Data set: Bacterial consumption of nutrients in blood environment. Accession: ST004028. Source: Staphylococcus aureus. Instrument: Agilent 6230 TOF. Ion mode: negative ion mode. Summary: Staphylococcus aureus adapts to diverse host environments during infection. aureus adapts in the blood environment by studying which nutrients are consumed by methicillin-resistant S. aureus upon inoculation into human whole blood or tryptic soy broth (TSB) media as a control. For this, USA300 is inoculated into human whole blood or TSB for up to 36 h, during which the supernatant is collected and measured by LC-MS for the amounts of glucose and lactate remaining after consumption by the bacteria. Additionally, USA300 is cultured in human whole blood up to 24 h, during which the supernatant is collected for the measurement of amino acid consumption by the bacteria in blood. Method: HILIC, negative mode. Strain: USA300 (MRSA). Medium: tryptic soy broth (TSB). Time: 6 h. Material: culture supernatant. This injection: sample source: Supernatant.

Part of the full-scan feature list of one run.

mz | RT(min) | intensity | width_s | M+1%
388.146 | 9.32 | 4.2e4 | 11 | 25
402.116 | 9.32 | 2.7e4 | 20 | -
216.045 | 9.32 | 9.5e3 | 20 | -
604.241 | 9.32 | 7.7e3 | 17 | -
307.104 | 9.32 | 7.6e3 | 11 | -
218.961 | 9.32 | 6.8e3 | 10 | -
744.335 | 9.34 | 9.9e3 | 11 | 39
376.105 | 9.34 | 5.6e3 | 16 | -
573.293 | 9.35 | 1.3e4 | 15 | -
375.104 | 9.35 | 1.1e4 | 14 | -
415.192 | 9.35 | 7.8e3 | 6 | -
887.462 | 9.35 | 7.1e3 | 9 | 105
450.160 | 9.35 | 6.3e3 | 26 | -
1082.587 | 9.35 | 5.8e3 | 12 | 58
385.134 | 9.37 | 2.7e4 | 8 | 17
453.121 | 9.37 | 1.6e4 | 9 | -
426.123 | 9.37 | 7.9e3 | 11 | -
374.069 | 9.37 | 7.0e3 | 22 | -
469.097 | 9.37 | 6.4e3 | 10 | -
377.105 | 9.37 | 6.0e3 | 6 | -
431.138 | 9.39 | 1.8e4 | 10 | 22
622.354 | 9.39 | 1.1e4 | 9 | -
404.140 | 9.40 | 3.6e4 | 9 | 21
555.245 | 9.40 | 2.0e4 | 12 | 28
440.120 | 9.40 | 8.7e3 | 8 | -
495.301 | 9.40 | 6.1e3 | 24 | -
462.101 | 9.40 | 5.6e3 | 10 | -
289.119 | 9.42 | 9.0e3 | 21 | -
1037.995 | 9.42 | 7.0e3 | 61 | -
333.139 | 9.44 | 4.4e4 | 9 | 17
327.095 | 9.44 | 7.7e3 | 12 | -
295.074 | 9.45 | 4.5e4 | 4 | -
259.103 | 9.45 | 4.0e4 | 9 | 12
369.117 | 9.45 | 4.0e4 | 9 | -
330.140 | 9.45 | 7.0e3 | 11 | -
309.097 | 9.45 | 5.8e3 | 6 | -
576.269 | 9.47 | 3.5e4 | 11 | 35
297.079 | 9.47 | 1.8e4 | 10 | -
323.058 | 9.47 | 9.1e3 | 10 | -
654.291 | 9.47 | 6.2e3 | 13 | -
417.122 | 9.49 | 2.5e4 | 7 | -
333.078 | 9.49 | 1.9e4 | 12 | -
584.302 | 9.49 | 1.3e4 | 11 | -
571.236 | 9.49 | 1.3e4 | 6 | 27
906.382 | 9.49 | 1.2e4 | 11 | 54
644.245 | 9.49 | 8.1e3 | 13 | -
448.169 | 9.49 | 7.8e3 | 7 | 41
928.364 | 9.49 | 7.3e3 | 12 | 52
620.216 | 9.50 | 3.7e4 | 9 | 27
884.398 | 9.50 | 2.9e4 | 10 | 46
531.195 | 9.50 | 2.4e4 | 6 | 33
851.363 | 9.50 | 1.7e4 | 8 | 45
328.089 | 9.50 | 1.4e4 | 8 | -
569.232 | 9.50 | 1.3e4 | 7 | -
525.182 | 9.50 | 1.1e4 | 8 | -
651.221 | 9.50 | 1.1e4 | 11 | 39
642.203 | 9.50 | 1.0e4 | 7 | -
499.219 | 9.50 | 9.3e3 | 5 | -
703.234 | 9.50 | 9.2e3 | 11 | -
976.546 | 9.50 | 8.3e3 | 15 | 62
693.207 | 9.50 | 6.2e3 | 13 | -
498.193 | 9.50 | 6.1e3 | 6 | -
635.247 | 9.52 | 3.6e4 | 10 | 33
824.381 | 9.52 | 1.5e4 | 8 | 45
366.127 | 9.52 | 1.1e4 | 8 | -
873.347 | 9.52 | 9.7e3 | 10 | -
563.226 | 9.52 | 6.6e3 | 7 | -
460.202 | 9.52 | 6.0e3 | 12 | -
895.332 | 9.52 | 6.0e3 | 9 | 55
522.230 | 9.54 | 1.8e4 | 8 | 30
585.225 | 9.55 | 6.8e3 | 8 | -
438.232 | 9.55 | 6.8e3 | 12 | -
370.122 | 9.57 | 4.0e4 | 12 | -
513.266 | 9.57 | 1.5e4 | 7 | -
494.228 | 9.59 | 5.0e4 | 10 | 28
324.115 | 9.59 | 2.2e4 | 10 | -
392.106 | 9.59 | 1.1e4 | 11 | 29
490.240 | 9.60 | 2.3e4 | 9 | 31
516.211 | 9.60 | 1.4e4 | 8 | 31
314.088 | 9.60 | 1.3e4 | 9 | -
495.293 | 9.60 | 6.8e3 | 13 | -
598.247 | 9.60 | 5.7e3 | 8 | -
1158.093 | 9.62 | 2.4e4 | 106 | -
387.112 | 9.62 | 1.8e4 | 12 | 26
581.218 | 9.62 | 1.4e4 | 11 | 28
433.118 | 9.62 | 1.1e4 | 12 | -
455.101 | 9.62 | 7.6e3 | 9 | -
382.110 | 9.62 | 6.2e3 | 9 | -
445.069 | 9.62 | 5.6e3 | 10 | -
377.084 | 9.64 | 1.3e4 | 10 | 22
579.207 | 9.64 | 1.3e4 | 11 | 32
90.133 | 9.65 | 6.9e3 | 25 | -
235.074 | 9.67 | 1.4e4 | 11 | -
639.182 | 9.67 | 1.1e4 | 11 | 31
469.187 | 9.67 | 6.1e3 | 14 | -
787.314 | 9.69 | 2.2e4 | 9 | 42
158.990 | 9.69 | 1.4e4 | 228 | -
1021.609 | 9.69 | 7.0e3 | 13 | -
571.197 | 9.70 | 4.3e4 | 9 | 25
445.186 | 9.70 | 4.0e4 | 19 | 27
810.435 | 9.70 | 2.5e4 | 11 | 41
116.927 | 9.70 | 1.4e4 | 121 | -
420.172 | 9.70 | 1.2e4 | 15 | -
809.295 | 9.70 | 1.0e4 | 9 | 43
491.180 | 9.70 | 1.0e4 | 9 | -
629.154 | 9.70 | 9.4e3 | 10 | 39
831.275 | 9.70 | 8.6e3 | 9 | 41
707.165 | 9.70 | 6.1e3 | 11 | -
587.170 | 9.70 | 6.0e3 | 8 | -
513.148 | 9.72 | 6.4e3 | 26 | -
311.024 | 9.72 | 6.3e3 | 129 | -
600.297 | 9.74 | 7.9e3 | 12 | -
447.001 | 9.74 | 6.5e3 | 38 | -
289.113 | 9.74 | 6.2e3 | 12 | -
325.088 | 9.75 | 7.5e3 | 13 | -
565.159 | 9.75 | 5.5e3 | 25 | -
207.087 | 9.77 | 1.3e4 | 20 | -
292.067 | 9.77 | 1.3e4 | 9 | -
343.161 | 9.77 | 8.5e3 | 9 | -
499.174 | 9.77 | 7.0e3 | 22 | -
1135.552 | 9.79 | 1.3e4 | 14 | 58
475.192 | 9.80 | 2.5e4 | 38 | -
333.028 | 9.80 | 2.3e4 | 25 | 26
253.092 | 9.80 | 2.2e4 | 17 | -
881.472 | 9.80 | 1.2e4 | 15 | 53
509.042 | 9.80 | 7.9e3 | 65 | -
281.112 | 9.80 | 5.7e3 | 20 | -
1145.582 | 9.82 | 6.7e3 | 16 | 68
1037.982 | 9.82 | 6.3e3 | 6 | -
350.100 | 9.84 | 1.1e4 | 25 | -
495.282 | 9.84 | 8.1e3 | 10 | -
365.036 | 9.84 | 6.2e3 | 35 | -
473.202 | 9.85 | 2.9e4 | 32 | -
112.937 | 9.85 | 1.9e4 | 126 | -
363.143 | 9.85 | 9.2e3 | 20 | -
251.086 | 9.85 | 6.5e3 | 14 | -
755.357 | 9.87 | 1.1e4 | 14 | 43
474.205 | 9.90 | 8.8e3 | 36 | -
555.262 | 9.90 | 6.8e3 | 7 | 52
318.117 | 9.90 | 6.6e3 | 21 | -
297.098 | 9.92 | 2.1e4 | 30 | -
323.133 | 9.92 | 1.4e4 | 20 | -
548.195 | 9.94 | 2.8e4 | 10 | 30
570.178 | 9.94 | 9.9e3 | 10 | -
555.257 | 9.94 | 7.3e3 | 13 | -
614.225 | 9.94 | 6.7e3 | 11 | 32
238.985 | 9.95 | 8.8e3 | 85 | -
307.113 | 9.97 | 9.8e3 | 7 | -
385.134 | 9.97 | 8.3e3 | 17 | -
476.197 | 9.99 | 7.5e3 | 39 | -
273.075 | 10.00 | 4.2e4 | 14 | 17
329.146 | 10.00 | 1.6e4 | 11 | -
452.250 | 10.00 | 1.6e4 | 10 | -
300.091 | 10.00 | 1.1e4 | 18 | 28
65.999 | 10.00 | 9.1e3 | 46 | -
668.304 | 10.00 | 7.1e3 | 22 | -
550.177 | 10.00 | 6.1e3 | 6 | -
365.128 | 10.02 | 9.5e3 | 13 | -
283.102 | 10.04 | 9.0e3 | 16 | -
138.860 | 10.04 | 5.8e3 | 100 | -
360.113 | 10.05 | 6.5e3 | 8 | -
321.127 | 10.07 | 9.2e3 | 17 | -
306.081 | 10.07 | 8.5e3 | 49 | -
1037.997 | 10.07 | 6.5e3 | 43 | -
389.117 | 10.09 | 4.2e4 | 28 | -
142.978 | 10.09 | 1.5e4 | 101 | -
311.100 | 10.10 | 3.6e4 | 41 | 18
650.516 | 10.10 | 1.0e4 | 53 | -
589.312 | 10.10 | 7.8e3 | 68 | -
193.073 | 10.10 | 7.1e3 | 20 | -
225.001 | 10.10 | 5.6e3 | 21 | -
307.066 | 10.12 | 4.5e4 | 13 | 17
129.975 | 10.12 | 1.6e4 | 52 | -
573.318 | 10.12 | 1.3e4 | 65 | -
177.065 | 10.12 | 6.8e3 | 46 | -
231.046 | 10.12 | 6.6e3 | 11 | -
136.861 | 10.14 | 4.3e4 | 86 | -
836.429 | 10.14 | 3.6e4 | 12 | 53
431.172 | 10.14 | 1.0e4 | 12 | -
894.388 | 10.14 | 9.5e3 | 12 | 52
904.416 | 10.14 | 8.3e3 | 13 | 55
390.128 | 10.14 | 7.4e3 | 18 | -
220.070 | 10.14 | 5.6e3 | 50 | -
296.051 | 10.15 | 1.1e4 | 6 | -
513.225 | 10.15 | 8.0e3 | 9 | -
376.106 | 10.15 | 6.1e3 | 17 | -
229.046 | 10.17 | 2.0e4 | 14 | -
447.210 | 10.17 | 1.4e4 | 9 | -
935.519 | 10.17 | 1.3e4 | 9 | 50
696.295 | 10.17 | 1.3e4 | 11 | 41
270.090 | 10.17 | 7.6e3 | 12 | -
686.267 | 10.19 | 1.6e4 | 11 | -
688.263 | 10.19 | 7.7e3 | 12 | -
866.406 | 10.19 | 7.3e3 | 10 | 48
888.388 | 10.19 | 6.9e3 | 10 | 54
256.068 | 10.19 | 6.0e3 | 12 | -
115.920 | 10.20 | 1.7e4 | 74 | -
393.153 | 10.20 | 1.4e4 | 11 | 24
390.122 | 10.20 | 6.6e3 | 10 | -
525.232 | 10.20 | 6.5e3 | 12 | -
